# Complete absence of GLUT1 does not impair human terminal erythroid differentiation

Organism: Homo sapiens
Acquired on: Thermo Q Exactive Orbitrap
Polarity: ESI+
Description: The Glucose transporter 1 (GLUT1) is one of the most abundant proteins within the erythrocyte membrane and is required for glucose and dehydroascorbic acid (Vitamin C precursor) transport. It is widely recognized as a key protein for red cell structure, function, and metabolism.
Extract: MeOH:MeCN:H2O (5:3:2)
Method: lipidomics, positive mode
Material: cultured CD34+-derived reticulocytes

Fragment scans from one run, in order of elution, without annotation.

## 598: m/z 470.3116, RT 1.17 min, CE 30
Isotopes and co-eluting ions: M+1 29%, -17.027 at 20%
94.0139: 73%
133.0728: 86%
260.8413: 78%
282.6915: 100%

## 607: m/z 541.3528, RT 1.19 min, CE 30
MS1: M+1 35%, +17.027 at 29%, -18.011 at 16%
63.8843: 66%
80.6310: 82%
85.4209: 92%
92.1018: 100%
93.6392: 83%
284.0679: 89%

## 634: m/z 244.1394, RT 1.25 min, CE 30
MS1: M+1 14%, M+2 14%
92.1010: 4%
101.0088: 23%
101.0149: 4%
119.0191: 100%
124.0245: 8%
137.0294: 28%
142.0349: 57%
143.0558: 4%
160.0454: 20%
161.0296: 4%
161.0457: 4%
161.0658: 98%
179.0762: 51%
184.0826: 5%

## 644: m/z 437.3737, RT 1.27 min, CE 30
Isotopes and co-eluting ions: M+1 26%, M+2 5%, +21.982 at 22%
65.0297: 26%
92.1038: 100%
202.1636: 37%
205.0436: 33%
209.1166: 42%
210.1209: 69%
385.3127: 61%

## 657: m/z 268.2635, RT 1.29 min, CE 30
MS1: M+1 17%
52.9333: 1%
71.0864: 2%
92.1031: 3%
98.9845: 4%
136.0618: 3%
173.8796: 1%
211.2059: 2%
254.2852: 1%
268.2632: 100%

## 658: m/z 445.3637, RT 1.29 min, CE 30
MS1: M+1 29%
54.3292: 5%
59.0613: 100%
73.2451: 5%
78.7862: 6%
80.6898: 5%
81.2651: 6%
92.1028: 6%
100.2690: 5%
131.2283: 7%
240.8369: 6%

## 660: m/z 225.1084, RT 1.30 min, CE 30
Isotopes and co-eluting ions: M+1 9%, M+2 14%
101.0090: 16%
119.0191: 57%
124.0245: 10%
137.0293: 16%
142.0350: 100%
143.0549: 4%
160.0454: 22%
161.0657: 41%
165.0502: 3%
179.0762: 20%
184.0820: 4%

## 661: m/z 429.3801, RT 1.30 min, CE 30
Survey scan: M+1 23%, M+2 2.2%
57.0555: 4%
59.0612: 8%
268.2634: 100%
394.0103: 7%

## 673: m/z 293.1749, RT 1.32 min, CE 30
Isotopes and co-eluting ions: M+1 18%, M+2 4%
59.0396: 10%
96.0003: 12%
178.9117: 16%
228.1652: 13%
237.1117: 29%
293.1738: 100%

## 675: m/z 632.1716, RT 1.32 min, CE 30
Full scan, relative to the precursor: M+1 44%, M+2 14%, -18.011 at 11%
71.4350: 42%
85.7688: 37%
85.7736: 50%
202.5107: 47%
632.1771: 100%

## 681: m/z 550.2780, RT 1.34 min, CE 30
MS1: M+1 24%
64.9021: 58%
71.0608: 69%
86.0859: 73%
129.0546: 100%
189.0895: 68%
233.0533: 61%

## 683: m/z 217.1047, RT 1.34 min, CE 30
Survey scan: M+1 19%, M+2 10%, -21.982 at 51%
92.1049: 7%
175.9995: 10%
194.0105: 9%
217.1048: 100%

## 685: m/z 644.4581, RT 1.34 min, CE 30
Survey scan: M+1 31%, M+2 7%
52.9981: 12%
62.9584: 13%
83.0623: 13%
92.1019: 29%
98.9574: 14%
125.0935: 17%
133.0863: 19%
194.0885: 16%
227.2000: 100%

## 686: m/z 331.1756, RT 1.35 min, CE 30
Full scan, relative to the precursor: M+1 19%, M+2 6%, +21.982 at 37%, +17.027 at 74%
56.0292: 30%
68.0919: 31%
211.0457: 100%
263.1117: 60%
279.1078: 95%
331.1758: 55%

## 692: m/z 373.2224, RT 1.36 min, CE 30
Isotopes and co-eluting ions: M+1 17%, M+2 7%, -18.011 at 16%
59.0612: 36%
92.1007: 53%
92.1063: 48%
211.0444: 40%
279.1082: 47%
331.1752: 100%

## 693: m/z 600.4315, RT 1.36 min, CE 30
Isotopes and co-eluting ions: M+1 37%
65.9748: 11%
89.0603: 25%
92.1042: 29%
130.0381: 17%
142.8600: 15%
227.2001: 100%
309.2831: 14%
385.8180: 16%
430.4166: 17%

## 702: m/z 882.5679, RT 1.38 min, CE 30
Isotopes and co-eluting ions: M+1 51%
92.1005: 52%
92.1052: 36%
102.0919: 100%
175.1663: 43%
331.8578: 40%
403.9014: 48%
654.5547: 41%

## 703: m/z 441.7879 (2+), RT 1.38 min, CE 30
76.8958: 24%
102.0918: 100%
113.8926: 28%
123.1174: 33%
134.2317: 25%
137.8676: 29%
198.4940: 28%
216.1224: 63%
297.9435: 31%
334.7279: 69%
522.5425: 30%
610.1898: 30%

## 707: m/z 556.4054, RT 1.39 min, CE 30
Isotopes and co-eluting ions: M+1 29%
92.1012: 100%
92.1064: 95%
107.0908: 51%
129.8716: 44%
227.1996: 78%
367.7407: 57%
413.4681: 52%
471.6952: 54%

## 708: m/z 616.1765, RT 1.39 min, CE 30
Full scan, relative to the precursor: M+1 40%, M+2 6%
59.0611: 52%
95.9461: 49%
111.8521: 44%
141.1665: 50%
145.0797: 55%
347.3813: 60%
355.2660: 52%
557.1605: 58%
616.1741: 100%

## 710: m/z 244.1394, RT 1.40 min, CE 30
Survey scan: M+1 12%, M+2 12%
101.0086: 24%
119.0191: 100%
124.0244: 9%
137.0295: 34%
142.0348: 66%
143.0554: 3%
160.0453: 19%
161.0658: 98%
179.0398: 4%
179.0762: 49%
184.0818: 8%

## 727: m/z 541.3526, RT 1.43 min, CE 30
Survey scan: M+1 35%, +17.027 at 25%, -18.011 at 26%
161.0955: 41%
211.1334: 22%
233.1534: 100%
236.0116: 19%
238.2579: 20%
299.0377: 18%

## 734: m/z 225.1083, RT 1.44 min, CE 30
92.1013: 4%
101.0088: 15%
119.0191: 57%
124.0243: 16%
137.0296: 21%
142.0349: 100%
160.0453: 24%
161.0657: 43%
165.0519: 4%
179.0766: 18%
183.1129: 4%
184.0808: 4%

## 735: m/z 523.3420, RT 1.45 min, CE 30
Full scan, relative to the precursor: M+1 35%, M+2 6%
92.1013: 61%
111.8664: 51%
322.3593: 55%
322.7168: 56%
353.4265: 56%
411.2149: 100%
467.2803: 88%
489.2325: 59%
523.3401: 88%

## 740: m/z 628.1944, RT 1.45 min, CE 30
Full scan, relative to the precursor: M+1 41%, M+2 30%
52.9731: 30%
70.9251: 42%
92.1029: 100%
355.0714: 42%
480.4951: 40%

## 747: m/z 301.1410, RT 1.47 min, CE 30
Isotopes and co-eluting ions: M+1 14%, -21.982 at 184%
67.0119: 48%
92.1050: 100%
227.9514: 48%
229.8232: 62%
301.1389: 69%

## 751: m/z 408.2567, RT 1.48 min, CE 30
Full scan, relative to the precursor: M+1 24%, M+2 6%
52.6556: 76%
70.7244: 69%
72.4149: 86%
84.4404: 82%
92.1035: 100%
95.4326: 85%
115.1844: 78%
194.2359: 98%
240.1273: 90%

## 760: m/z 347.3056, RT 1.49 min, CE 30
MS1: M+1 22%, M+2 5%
64.0485: 6%
82.0407: 7%
86.0315: 6%
92.1043: 7%
94.8583: 6%
224.8342: 7%
347.3052: 100%

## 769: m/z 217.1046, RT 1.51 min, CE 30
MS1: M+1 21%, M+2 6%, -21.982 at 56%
50.7452: 5%
52.4073: 5%
58.6529: 4%
63.6694: 5%
69.8215: 6%
83.4437: 7%
97.8077: 6%
131.2546: 7%
144.4217: 6%
155.0695: 8%
217.1045: 100%

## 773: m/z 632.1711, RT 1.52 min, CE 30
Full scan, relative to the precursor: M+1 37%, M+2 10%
91.9931: 72%
268.7048: 74%
280.1453: 71%
571.1553: 82%
632.1722: 100%

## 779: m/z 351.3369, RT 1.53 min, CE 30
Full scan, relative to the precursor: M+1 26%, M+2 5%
59.0611: 3%
70.9696: 3%
92.1025: 4%
351.3369: 100%

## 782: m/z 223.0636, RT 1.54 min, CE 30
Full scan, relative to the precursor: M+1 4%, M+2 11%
69.9472: 23%
92.1016: 52%
107.0492: 30%
149.0234: 100%
223.0650: 51%

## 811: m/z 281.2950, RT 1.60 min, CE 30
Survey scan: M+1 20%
281.2292: 1%
281.2948: 100%

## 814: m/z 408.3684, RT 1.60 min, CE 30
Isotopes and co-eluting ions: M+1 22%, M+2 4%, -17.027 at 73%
57.0709: 30%
71.0861: 43%
89.0603: 100%
96.1266: 31%
133.0855: 45%
144.0246: 26%
195.1218: 33%
332.1313: 29%
408.3629: 67%

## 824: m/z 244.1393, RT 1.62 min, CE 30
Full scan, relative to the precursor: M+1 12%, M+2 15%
92.1016: 11%
101.0087: 32%
119.0191: 100%
121.8985: 3%
124.0246: 12%
137.0293: 27%
142.0348: 64%
160.0455: 19%
161.0657: 90%
179.0760: 35%
184.0817: 6%
211.1636: 4%

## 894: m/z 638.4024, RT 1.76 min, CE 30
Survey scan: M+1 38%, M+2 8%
81.1120: 16%
86.0969: 17%
92.0178: 15%
92.1042: 50%
184.0735: 100%
300.0345: 13%
323.9229: 18%

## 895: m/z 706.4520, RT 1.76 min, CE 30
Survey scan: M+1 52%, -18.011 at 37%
55.9558: 38%
184.0718: 54%
207.2569: 56%
219.1027: 83%
242.8082: 54%
275.1651: 83%
597.3401: 100%

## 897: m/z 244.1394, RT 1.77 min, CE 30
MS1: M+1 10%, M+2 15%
92.1050: 3%
101.0088: 24%
119.0191: 99%
119.9611: 3%
124.0245: 5%
137.0293: 33%
142.0349: 67%
143.0548: 5%
160.0456: 17%
161.0658: 100%
179.0397: 4%
179.0762: 56%
184.0818: 9%
202.0916: 3%

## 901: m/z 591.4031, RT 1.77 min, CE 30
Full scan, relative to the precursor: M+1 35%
59.0613: 100%
92.1049: 3%

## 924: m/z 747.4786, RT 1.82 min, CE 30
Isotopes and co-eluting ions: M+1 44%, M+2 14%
59.0612: 100%
92.0999: 33%
92.1054: 26%
120.9288: 15%
129.9052: 15%
142.0694: 13%
161.9053: 14%
171.9707: 15%
172.8720: 17%
193.0967: 17%
245.8286: 17%
415.0619: 18%

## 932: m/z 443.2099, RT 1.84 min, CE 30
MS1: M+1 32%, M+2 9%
67.0550: 32%
226.9857: 20%
239.0220: 14%
244.9963: 18%
255.0167: 77%
263.0063: 16%
271.0126: 14%
273.0271: 51%
289.0214: 14%
307.0829: 23%
323.0792: 100%
341.0899: 19%
357.0840: 21%
443.2071: 23%

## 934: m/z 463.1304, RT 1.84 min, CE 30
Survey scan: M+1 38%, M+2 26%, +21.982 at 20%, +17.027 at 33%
59.0611: 29%
73.0473: 12%
91.0576: 13%
92.1003: 8%
92.1055: 10%
167.0561: 11%
223.0635: 47%
225.0430: 67%
276.8211: 10%
281.0504: 12%
285.0104: 12%
299.0612: 100%
355.0683: 13%
421.3350: 9%

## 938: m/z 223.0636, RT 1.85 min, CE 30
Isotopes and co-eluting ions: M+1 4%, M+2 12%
56.0879: 31%
92.1011: 100%
92.1064: 69%
107.0493: 71%
120.9797: 35%
149.0236: 79%
223.0628: 59%

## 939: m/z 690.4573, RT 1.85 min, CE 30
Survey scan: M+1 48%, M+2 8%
103.8591: 17%
259.1695: 100%
332.8459: 18%
363.9440: 18%
368.0201: 21%
456.7953: 16%
488.2411: 18%
543.2954: 22%

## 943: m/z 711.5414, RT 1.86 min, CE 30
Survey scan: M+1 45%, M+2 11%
59.0613: 100%
92.1031: 20%
259.1688: 31%
324.8089: 10%
396.9312: 10%
409.4387: 11%
684.2278: 10%

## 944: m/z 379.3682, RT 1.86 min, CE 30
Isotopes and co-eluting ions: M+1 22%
66.8977: 6%
92.1011: 8%
120.8977: 6%
141.0421: 7%
232.0743: 8%
250.0856: 8%
379.3690: 100%

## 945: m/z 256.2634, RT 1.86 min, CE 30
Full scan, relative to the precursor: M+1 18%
59.0113: 11%
92.1020: 25%
155.1763: 13%
256.2626: 100%

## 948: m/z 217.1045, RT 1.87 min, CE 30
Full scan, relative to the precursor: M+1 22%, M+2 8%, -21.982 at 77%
84.0007: 6%
88.0627: 7%
194.0104: 10%
217.1047: 100%

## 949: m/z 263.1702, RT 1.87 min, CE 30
101.0086: 23%
104.9923: 8%
116.0702: 14%
117.8646: 6%
119.0191: 78%
132.1393: 13%
137.0294: 34%
143.0556: 9%
148.9660: 7%
161.0656: 100%
179.0766: 49%
204.9163: 7%

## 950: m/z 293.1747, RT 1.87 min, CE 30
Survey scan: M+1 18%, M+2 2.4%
61.8143: 13%
62.7918: 13%
66.6453: 12%
67.7288: 11%
99.1508: 12%
104.5737: 14%
113.5714: 16%
182.6965: 12%
194.2690: 13%
223.9465: 13%
224.5335: 14%
237.1111: 36%
282.6643: 14%
293.1738: 100%

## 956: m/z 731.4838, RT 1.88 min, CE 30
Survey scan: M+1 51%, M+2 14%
59.0612: 100%
114.0128: 33%
118.0976: 35%
131.8939: 38%
148.0255: 32%
238.1381: 42%
380.2255: 47%
514.3618: 35%

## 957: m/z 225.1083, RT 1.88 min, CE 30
77.9671: 5%
92.1017: 5%
101.0091: 21%
119.0191: 68%
124.0246: 11%
137.0297: 21%
142.0348: 100%
143.0554: 5%
160.0452: 19%
161.0655: 41%
179.0764: 20%
183.1128: 8%
184.0820: 5%
191.0930: 4%

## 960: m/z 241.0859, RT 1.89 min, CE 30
53.0005: 3%
92.1013: 11%
95.0860: 6%
98.9757: 100%
109.1019: 4%
114.9832: 9%
114.9905: 4%
116.9861: 49%
134.9959: 17%
140.0015: 14%
153.9666: 6%
158.0125: 22%
158.9724: 20%
176.9827: 41%

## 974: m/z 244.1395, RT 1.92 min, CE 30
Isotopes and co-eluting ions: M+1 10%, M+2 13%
92.1027: 5%
101.0087: 26%
119.0191: 92%
124.0245: 8%
137.0295: 26%
142.0348: 54%
143.0552: 5%
160.0452: 15%
161.0657: 100%
179.0763: 44%
184.0824: 3%
188.0547: 3%

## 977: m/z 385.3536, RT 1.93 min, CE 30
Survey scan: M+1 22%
59.0612: 100%

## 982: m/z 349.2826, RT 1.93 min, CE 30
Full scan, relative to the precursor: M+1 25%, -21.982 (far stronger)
57.7193: 14%
59.7718: 22%
67.9297: 16%
68.5796: 15%
92.1036: 49%
134.4062: 20%
190.6617: 16%
199.6847: 16%
349.2806: 100%

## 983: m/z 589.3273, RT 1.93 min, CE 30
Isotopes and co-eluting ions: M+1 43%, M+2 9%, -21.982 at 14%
50.0416: 14%
59.0612: 100%
79.0169: 21%
116.0425: 19%
118.9903: 19%
121.0593: 20%
426.4175: 22%
530.9009: 20%

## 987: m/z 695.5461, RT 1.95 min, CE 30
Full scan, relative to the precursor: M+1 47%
59.0612: 100%
100.1124: 6%
184.0733: 11%
321.2531: 8%
469.3053: 6%
525.3674: 19%
581.4301: 15%
637.4946: 10%

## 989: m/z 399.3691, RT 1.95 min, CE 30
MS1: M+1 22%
59.0612: 100%
92.1038: 6%
282.2777: 6%

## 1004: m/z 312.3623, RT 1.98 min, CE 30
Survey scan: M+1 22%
82.9985: 5%
92.1017: 12%
164.0966: 5%
268.9520: 5%
278.9344: 6%
283.2831: 6%
312.3623: 100%

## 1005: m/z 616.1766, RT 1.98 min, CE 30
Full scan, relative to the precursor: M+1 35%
58.9892: 42%
68.1019: 45%
130.9003: 56%
151.0393: 47%
274.2842: 50%
282.6914: 55%
426.7608: 52%
574.6823: 55%
616.1733: 100%

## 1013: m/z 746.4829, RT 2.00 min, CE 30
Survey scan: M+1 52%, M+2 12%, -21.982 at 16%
83.0497: 64%
92.1036: 97%
144.0358: 52%
173.0806: 64%
184.0733: 58%
321.1332: 100%
339.1455: 73%
377.1915: 63%
395.2031: 76%
487.1936: 53%
527.3026: 51%
543.2566: 82%
599.3182: 54%
741.7133: 50%

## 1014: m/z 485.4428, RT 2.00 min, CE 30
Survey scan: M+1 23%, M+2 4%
59.0612: 17%
59.0639: 4%
209.1185: 4%
324.3257: 100%

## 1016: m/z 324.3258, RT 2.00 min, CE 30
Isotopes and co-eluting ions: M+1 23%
62.9186: 5%
67.0974: 5%
118.1470: 5%
180.8414: 6%
313.7751: 7%
324.3256: 100%

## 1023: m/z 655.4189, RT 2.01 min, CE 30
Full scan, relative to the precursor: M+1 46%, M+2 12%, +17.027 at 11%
92.1013: 7%
203.1072: 5%
259.1689: 100%
366.2464: 3%

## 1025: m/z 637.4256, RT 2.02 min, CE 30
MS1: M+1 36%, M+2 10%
59.0613: 100%
83.8832: 6%
92.1041: 9%
141.8193: 6%
184.0733: 19%
243.2735: 8%
250.0899: 7%
259.1685: 16%

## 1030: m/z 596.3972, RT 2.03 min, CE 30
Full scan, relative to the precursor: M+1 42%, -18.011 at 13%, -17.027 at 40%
92.1007: 100%
92.1062: 73%
107.0662: 43%
150.1140: 39%
212.1046: 54%
214.7606: 45%
235.2378: 47%
412.6569: 48%
499.9878: 48%

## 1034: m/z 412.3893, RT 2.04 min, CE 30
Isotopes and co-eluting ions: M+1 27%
59.0612: 100%

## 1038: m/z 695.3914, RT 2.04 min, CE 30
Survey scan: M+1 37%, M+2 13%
71.9963: 9%
147.0245: 9%
267.0761: 10%
305.2137: 10%
307.9061: 9%
532.5200: 12%
616.7901: 11%
695.3877: 100%

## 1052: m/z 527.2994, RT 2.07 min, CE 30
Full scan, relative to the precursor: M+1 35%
59.0612: 33%
83.0499: 33%
89.0026: 17%
92.1057: 22%
161.0975: 19%
163.1113: 100%
184.1620: 21%
527.2979: 59%

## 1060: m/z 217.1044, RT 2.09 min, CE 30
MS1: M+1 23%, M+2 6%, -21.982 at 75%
56.0934: 4%
59.1947: 4%
61.1166: 5%
63.6110: 4%
76.3171: 6%
136.2604: 6%
175.9993: 6%
195.2232: 7%
217.1045: 100%

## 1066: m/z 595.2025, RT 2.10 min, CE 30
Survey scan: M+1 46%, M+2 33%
59.0613: 100%
78.9743: 4%
92.1013: 4%
440.9950: 3%

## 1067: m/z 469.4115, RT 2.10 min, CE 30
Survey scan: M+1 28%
59.0613: 100%
92.1035: 7%
240.2769: 3%

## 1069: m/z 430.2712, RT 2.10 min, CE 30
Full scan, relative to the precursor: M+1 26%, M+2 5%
59.0612: 24%
92.1007: 10%
133.0046: 14%
151.0145: 22%
157.0037: 22%
174.0307: 56%
175.0148: 21%
192.0414: 100%
311.2936: 17%
372.2179: 24%

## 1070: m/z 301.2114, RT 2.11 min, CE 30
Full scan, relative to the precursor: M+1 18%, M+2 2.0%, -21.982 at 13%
78.8845: 41%
92.1026: 100%
151.0423: 50%
301.2134: 71%

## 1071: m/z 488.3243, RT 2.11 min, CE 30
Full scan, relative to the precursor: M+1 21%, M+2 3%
59.0612: 25%
92.1028: 16%
143.8408: 13%
174.0309: 33%
192.0418: 100%
372.2166: 30%
430.2703: 30%

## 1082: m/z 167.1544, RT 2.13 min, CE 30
103.0061: 2%
121.1017: 4%
138.1151: 3%
144.0316: 4%
149.0234: 37%
161.8610: 2%
167.1542: 100%

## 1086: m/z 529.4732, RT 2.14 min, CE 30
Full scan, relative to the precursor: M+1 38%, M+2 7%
57.0708: 20%
59.0612: 4%
92.1025: 7%
137.0597: 16%
175.1116: 12%
281.2946: 100%
388.7150: 3%
520.8605: 3%

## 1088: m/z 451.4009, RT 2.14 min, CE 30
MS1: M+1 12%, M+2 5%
56.0206: 10%
59.0613: 100%
92.1045: 13%
202.9218: 13%
272.0208: 14%
319.3292: 13%

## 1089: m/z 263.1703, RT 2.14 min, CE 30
78.9023: 6%
84.9631: 5%
92.1028: 10%
101.0089: 19%
101.9502: 6%
116.0706: 8%
119.0192: 90%
132.1381: 18%
137.0295: 18%
161.0658: 100%
179.0764: 60%
189.9359: 6%

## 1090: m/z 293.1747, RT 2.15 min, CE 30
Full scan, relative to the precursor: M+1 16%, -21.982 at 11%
92.1023: 38%
130.9406: 16%
164.0661: 14%
209.1167: 20%
237.1125: 26%
274.0595: 16%
293.1738: 100%

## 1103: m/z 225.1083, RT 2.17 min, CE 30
69.9405: 4%
92.1007: 9%
92.1057: 7%
101.0091: 19%
119.0192: 55%
124.0246: 11%
137.0294: 13%
142.0350: 100%
160.0453: 20%
161.0657: 32%
168.9067: 5%
179.0756: 22%
183.1131: 8%

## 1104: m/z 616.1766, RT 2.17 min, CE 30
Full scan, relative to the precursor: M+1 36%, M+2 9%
59.0614: 31%
66.8989: 36%
108.0532: 40%
186.0735: 40%
340.6861: 38%
616.1813: 100%

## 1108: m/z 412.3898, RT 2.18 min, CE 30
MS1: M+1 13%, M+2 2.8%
57.9318: 7%
59.0612: 100%
63.0555: 9%
92.1044: 28%
256.2291: 9%
344.2686: 9%
344.6509: 8%
351.8923: 9%

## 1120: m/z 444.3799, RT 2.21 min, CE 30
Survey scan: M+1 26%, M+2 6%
59.0612: 100%
92.1043: 11%
267.7386: 8%
286.0891: 9%
372.8495: 8%

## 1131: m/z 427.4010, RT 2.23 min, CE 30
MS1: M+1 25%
59.0613: 100%
92.1042: 8%
310.3112: 4%

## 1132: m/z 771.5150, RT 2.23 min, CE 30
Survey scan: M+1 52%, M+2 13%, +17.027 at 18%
59.0613: 100%
87.9788: 10%
92.1027: 11%
191.8937: 11%
283.7754: 13%
310.8789: 11%
426.1189: 11%
427.9265: 11%
629.8311: 13%

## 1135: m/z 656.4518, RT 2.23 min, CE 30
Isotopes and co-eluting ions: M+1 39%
62.0686: 16%
65.9137: 18%
92.1030: 43%
140.0590: 20%
219.1737: 100%
551.9721: 21%
583.3646: 25%
639.4247: 40%

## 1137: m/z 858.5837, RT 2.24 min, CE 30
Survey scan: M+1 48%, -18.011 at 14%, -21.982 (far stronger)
86.0969: 26%
92.1044: 25%
95.0348: 22%
113.8658: 21%
154.8823: 17%
184.0732: 100%
332.9417: 18%
675.5150: 58%
694.7018: 23%

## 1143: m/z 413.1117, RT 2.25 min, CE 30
59.0613: 100%
92.1045: 22%
191.1062: 30%
239.0175: 17%

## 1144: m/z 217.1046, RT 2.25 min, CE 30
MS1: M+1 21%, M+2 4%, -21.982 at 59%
68.0652: 5%
114.0915: 8%
175.9991: 9%
194.0097: 7%
217.1044: 100%
